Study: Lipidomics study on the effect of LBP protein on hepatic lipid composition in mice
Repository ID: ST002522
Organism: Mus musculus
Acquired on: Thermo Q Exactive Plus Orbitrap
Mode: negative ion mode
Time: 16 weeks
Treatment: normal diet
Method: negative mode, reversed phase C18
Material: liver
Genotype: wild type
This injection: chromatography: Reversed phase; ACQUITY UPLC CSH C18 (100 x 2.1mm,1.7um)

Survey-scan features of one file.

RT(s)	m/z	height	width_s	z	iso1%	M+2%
929	301.545	1.6e5	8	-	-	-
929	272.834	5.5e4	158	-	-	-
929	240.869	4.5e4	127	-	-	-
929	370.884	4.2e4	55	-	-	-
929	379.080	3.7e4	18	-	-	-
929	205.049	3.7e4	7	-	-	-
930	1473.971	3.4e5	7	1	87	42
930	1495.954	1.1e5	8	1	109	71
930	336.892	4.0e4	12	-	-	-
930	256.234	3.8e4	42	-	-	-
931	804.569	1.4e5	7	-	-	-
931	393.891	3.9e4	52	-	-	-
931	223.096	3.8e4	20	-	-	-
933	866.605	6.8e4	10	-	-	-
933	459.881	4.4e4	116	-	-	-
933	589.898	3.8e4	23	-	-	-
933	522.831	3.8e4	23	-	-	-
934	792.855	4.0e4	15	-	-	-
934	498.846	3.9e4	15	-	-	-
936	330.865	6.0e4	97	-	-	-
937	392.835	5.0e4	52	-	-	-
937	570.834	5.0e4	17	-	-	-
937	782.826	4.7e4	12	-	-	-
937	692.851	4.2e4	15	-	-	-
937	662.829	4.1e4	31	-	-	-
937	602.815	3.9e4	15	-	-	-
937	352.909	3.8e4	29	-	-	-
938	214.992	6.5e4	56	-	-	-
938	1397.938	5.5e4	10	-	-	-
938	594.840	4.6e4	8	-	-	-
938	228.901	3.7e4	19	-	-	-
940	526.851	4.9e4	31	-	-	-
940	404.926	4.1e4	37	-	-	-
940	587.236	3.9e4	38	-	-	-
941	1445.938	1.4e5	8	1	73	-
941	374.831	4.6e4	211	-	-	-
942	807.621	4.2e4	7	-	-	-
942	362.734	3.7e4	38	-	-	-
944	1607.929	1.2e5	5	1	85	-
944	763.572	8.4e4	30	1	72	36
944	845.479	6.7e4	14	1	73	-
944	878.660	5.3e4	33	-	-	-
944	299.184	4.5e4	106	-	-	-
945	1539.941	2.3e5	7	1	93	54
945	1529.909	6.9e4	7	1	109	-
945	269.174	5.6e4	39	-	-	-
946	469.018	5.2e4	101	-	-	-
946	270.799	5.0e4	67	-	-	-
946	572.175	4.8e4	154	-	-	-
946	1676.918	4.7e4	7	-	-	-
946	768.704	4.0e4	5	-	-	-
946	238.868	3.8e4	65	-	-	-
948	1475.986	3.0e5	8	1	94	49
948	850.611	1.0e5	5	1	68	-
948	1497.968	9.4e4	7	1	103	58
948	327.252	4.0e4	46	-	-	-
952	656.809	5.7e4	40	-	-	-
952	494.614	3.8e4	15	-	-	-
953	792.855	4.1e4	57	-	-	-
955	243.195	5.2e4	59	-	-	-
955	1094.296	4.5e4	14	-	-	-
956	724.796	4.6e4	14	-	-	-
956	324.848	4.0e4	63	-	-	-
957	594.840	4.6e4	14	-	-	-
960	408.807	4.2e4	50	-	-	-
961	1473.968	2.7e5	8	1	85	-
961	1425.972	2.0e5	8	1	88	36
961	887.525	1.0e5	48	-	-	-
961	1609.940	5.8e4	8	1	65	-
961	215.064	4.9e4	20	-	-	-
961	287.112	4.2e4	12	-	-	-
963	1541.957	8.8e4	7	1	77	-
963	331.174	4.1e4	82	-	-	-
963	704.810	3.9e4	56	-	-	-
964	1478.002	2.0e5	8	1	80	34
964	1499.981	5.8e4	6	-	-	-
964	299.221	4.8e4	124	-	-	-
966	284.193	4.0e4	44	-	-	-
967	273.132	3.8e4	37	-	-	-
967	475.883	3.8e4	95	-	-	-
968	244.886	4.1e4	15	-	-	-
968	522.831	3.8e4	29	-	-	-
971	318.869	4.2e4	85	-	-	-
971	281.210	4.1e4	187	-	-	-
971	648.850	4.1e4	42	-	-	-
972	207.868	3.7e4	31	-	-	-
974	835.616	4.2e4	7	-	-	-
975	718.851	4.8e4	64	-	-	-
976	398.852	1.0e5	207	-	-	-
976	568.837	8.4e4	51	-	-	-
976	639.853	4.3e4	80	-	-	-
976	492.818	3.7e4	15	-	-	-
978	1427.987	1.5e5	7	1	89	-
978	1401.970	8.4e4	8	1	100	42
978	1455.005	6.3e4	6	-	-	-
978	527.868	4.2e4	74	-	-	-
978	296.229	4.0e4	75	-	-	-
979	805.619	2.0e5	27	1	48	26
981	795.590	5.0e4	11	1	68	-
981	575.860	4.4e4	60	-	-	-
981	325.904	4.1e4	14	-	-	-
982	307.853	4.5e4	46	-	-	-
982	1090.301	4.4e4	11	-	-	-
982	724.795	3.8e4	22	-	-	-
983	502.846	6.5e4	61	-	-	-
983	513.376	3.8e4	33	-	-	-
986	500.849	9.5e4	78	-	-	-
986	426.846	4.3e4	91	-	-	-
986	494.833	3.8e4	60	-	-	-
987	376.901	9.9e4	63	-	-	-
987	215.024	6.1e4	54	-	-	-
989	537.094	6.0e4	27	-	-	-
989	223.026	4.7e4	22	-	-	-
989	231.003	4.6e4	86	-	-	-
990	214.989	4.9e4	15	-	-	-
990	626.795	3.8e4	19	-	-	-
991	1403.985	9.9e4	7	1	74	-
991	225.148	4.5e4	210	-	-	-
993	238.930	2.2e5	342	-	-	-
993	229.179	4.7e4	295	-	-	-
995	288.857	3.9e4	37	-	-	-
997	432.862	9.2e4	137	-	-	-
997	570.834	5.2e4	56	-	-	-
997	230.047	5.0e4	167	-	-	-
997	226.799	3.9e4	45	-	-	-
998	443.863	9.3e4	146	-	-	-
998	262.805	5.7e4	153	-	-	-
998	370.884	4.5e4	33	-	-	-
998	718.851	3.8e4	10	-	-	-
1000	456.810	4.5e4	68	-	-	-
1001	230.898	4.7e4	117	-	-	-
1001	458.864	4.4e4	53	-	-	-
1006	513.376	3.9e4	80	-	-	-
1006	406.878	3.8e4	20	-	-	-
1008	229.872	1.8e5	101	-	-	-
1008	214.998	1.3e5	183	-	-	-
1008	455.099	8.3e4	86	-	-	-
1008	299.959	7.0e4	34	-	-	-
1008	368.905	5.2e4	124	-	-	-
1008	203.091	4.0e4	72	-	-	-
1009	375.875	9.1e4	142	-	-	-
1009	306.935	4.5e4	31	-	-	-
1009	268.005	4.3e4	140	-	-	-
1009	266.019	4.3e4	113	-	-	-
1009	590.180	3.9e4	14	-	-	-
1010	484.831	3.8e4	26	-	-	-
1012	391.894	4.9e4	49	-	-	-
1012	253.106	4.0e4	139	-	-	-
1013	511.849	5.7e4	116	-	-	-
1013	604.869	4.5e4	10	-	-	-
1015	656.808	3.9e4	11	-	-	-
1016	534.826	3.9e4	26	-	-	-
1016	200.938	3.9e4	26	-	-	-
1017	256.234	4.1e4	62	-	-	-
1017	392.835	4.1e4	34	-	-	-
1019	552.117	3.8e4	9	-	-	-
1020	1090.300	4.0e4	29	-	-	-
1021	227.163	4.6e4	133	-	-	-
1023	361.161	9.3e4	169	-	-	-
1023	221.153	7.4e4	12	-	-	-
1023	429.148	5.6e4	27	-	-	-
1023	272.796	3.9e4	24	-	-	-
1024	239.901	2.2e5	111	-	-	-
1024	236.104	1.1e5	14	-	-	-
1024	344.133	9.6e4	14	-	-	-
1024	527.392	8.5e4	31	-	-	-
1024	285.907	7.8e4	94	-	-	-
1024	362.734	6.5e4	29	-	-	-
1024	215.065	5.8e4	72	-	-	-
1024	205.986	4.6e4	13	-	-	-
1024	203.008	4.1e4	22	-	-	-
1025	216.005	1.5e5	19	-	-	-
1025	500.824	1.5e5	11	-	-	-
1025	586.685	1.4e5	14	-	-	-
1025	587.686	1.2e5	15	-	-	-
1025	207.868	6.5e4	19	-	-	-
1025	283.776	6.3e4	9	-	-	-
1025	215.024	6.0e4	99	-	-	-
1025	247.808	5.2e4	49	-	-	-
1025	214.989	5.0e4	16	-	-	-
1025	292.771	4.6e4	16	-	-	-
1025	472.333	4.6e4	230	-	-	-
1027	318.735	2.7e5	14	-	-	-
1027	588.688	2.6e5	43	-	-	-
1027	379.707	7.3e4	12	-	-	-
1027	285.773	5.3e4	9	-	-	-
1027	523.086	5.1e4	193	-	-	-
1028	379.266	2.6e5	255	1	22	-
1028	877.658	1.2e5	34	1	76	41
1028	364.875	1.0e5	72	-	-	-
1029	458.865	4.1e4	60	-	-	-
1032	214.992	5.7e4	53	-	-	-
1032	580.863	4.1e4	8	-	-	-
1035	413.886	4.6e4	97	-	-	-
1035	292.043	3.9e4	27	-	-	-
1035	271.153	3.7e4	62	-	-	-
1036	1092.297	3.8e4	12	-	-	-
1038	257.210	4.8e4	179	-	-	-
1039	500.823	1.5e5	8	-	-	-
1039	323.907	5.2e4	166	-	-	-
